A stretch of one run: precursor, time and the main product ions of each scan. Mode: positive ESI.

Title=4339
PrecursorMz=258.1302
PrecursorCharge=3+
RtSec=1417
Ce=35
#	mz	Abund
1	518.3779	16
2	353.8227	20
3	333.7966	51
4	325.3799	102
5	324.7617	999
6	321.9707	11
7	321.3129	76
8	312.2868	21
9	303.0175	64
10	246.0451	263
11	242.8481	97
12	242.2270	69
13	237.9023	16
14	237.2082	28
15	236.3027	778
16	230.2360	24
17	221.9595	10
18	220.8128	532

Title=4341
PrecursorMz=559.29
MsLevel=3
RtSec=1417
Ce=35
#	mz	Abund
1	541.3317	999
2	531.3008	114
3	524.2136	14
4	523.3764	153
5	513.3265	15
6	498.4118	23
7	479.2567	17
8	469.7008	26
9	446.2966	15
10	440.0936	27
11	397.2754	32
12	373.2890	16
13	352.0994	19
14	288.2325	36
15	254.0330	12
16	234.4353	10
17	213.8668	24
18	155.5491	26

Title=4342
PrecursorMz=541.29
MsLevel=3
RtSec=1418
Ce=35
#	mz	Abund
1	524.7388	36
2	524.0533	105
3	523.2630	999
4	513.4416	393
5	505.2047	115
6	495.4286	53
7	480.5596	36
8	470.2796	199
9	456.1197	35
10	452.2759	171
11	435.1060	43
12	355.3656	54
13	345.3356	35
14	327.2086	71
15	326.1954	53
16	274.2197	44
17	227.0350	32
18	187.0940	51

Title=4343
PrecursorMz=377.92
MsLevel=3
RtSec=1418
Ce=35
#	mz	Abund
1	368.8732	999
2	356.2312	33
3	354.8873	28
4	345.7859	11
5	331.3001	18
6	313.3152	116
7	312.4145	443
8	303.2524	120
9	294.7155	14
10	289.8918	15
11	283.2946	12
12	268.8312	33
13	259.6947	48
14	247.8557	18
15	245.6102	18

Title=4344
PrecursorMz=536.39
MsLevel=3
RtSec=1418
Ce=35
#	mz	Abund
1	519.4462	159
2	518.5566	494
3	509.3423	54
4	508.5392	999
5	502.0511	41
6	501.3843	105
7	492.3990	299
8	473.2540	116
9	407.4026	143
10	406.1539	98
11	399.2964	529
12	381.4522	45
13	363.4246	41
14	286.1111	163
15	285.2242	57
16	269.5645	54
17	268.1871	175
18	209.3893	45

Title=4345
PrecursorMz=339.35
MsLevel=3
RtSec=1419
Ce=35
#	mz	Abund
1	331.1764	36
2	330.2581	252
3	322.3687	41
4	317.6086	18
5	316.3469	11
6	309.8330	102
7	266.7947	30
8	265.8137	999
9	258.9210	62
10	256.8054	348
11	234.2117	62
12	227.1757	129
13	199.0817	49
14	103.9944	15

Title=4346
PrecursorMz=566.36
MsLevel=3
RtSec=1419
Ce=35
#	mz	Abund
1	549.4395	25
2	490.4205	23
3	451.4561	999
4	401.4841	86
5	217.2925	45

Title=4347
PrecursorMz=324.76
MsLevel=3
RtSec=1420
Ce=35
#	mz	Abund
1	315.8671	115
2	303.8380	42
3	303.1868	999
4	294.1348	32
5	289.9147	15
6	289.2607	106
7	268.8191	21
8	259.7747	48

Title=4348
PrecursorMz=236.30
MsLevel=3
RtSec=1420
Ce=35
#	mz	Abund
1	230.3072	999
2	224.2521	22
3	202.1498	61
4	171.1578	12
5	134.6471	18

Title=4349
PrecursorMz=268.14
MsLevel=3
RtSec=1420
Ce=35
#	mz	Abund
1	252.0759	67
2	212.1279	999

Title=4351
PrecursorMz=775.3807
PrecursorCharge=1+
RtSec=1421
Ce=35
#	mz	Abund
1	757.4266	115
2	739.2328	35
3	656.3911	25
4	561.2873	132
5	559.3068	998
6	541.3627	999
7	531.2850	111
8	524.0493	16
9	523.2625	170
10	513.3249	72
11	496.3996	28
12	495.5347	20
13	490.2730	42
14	470.3046	20
15	440.1233	16
16	357.2698	16
17	355.1296	26
18	345.2193	34

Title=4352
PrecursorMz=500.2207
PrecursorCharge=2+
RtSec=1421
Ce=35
#	mz	Abund
1	834.5660	27
2	819.5613	30
3	783.4164	23
4	782.4552	24
5	753.4645	16
6	675.5339	156
7	654.5327	25
8	636.5370	43
9	592.5546	23
10	491.2473	45
11	482.1866	208
12	419.1433	40
13	410.1978	497
14	401.2130	59
15	392.2176	999
16	383.2147	59
17	377.2628	243
18	289.0386	29

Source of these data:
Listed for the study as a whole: food metagenome, blank sample
Mass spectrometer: LTQ-FT (Thermo Fisher Scientific)
Sample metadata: food: Yogurt; organism: food metagenome
Study: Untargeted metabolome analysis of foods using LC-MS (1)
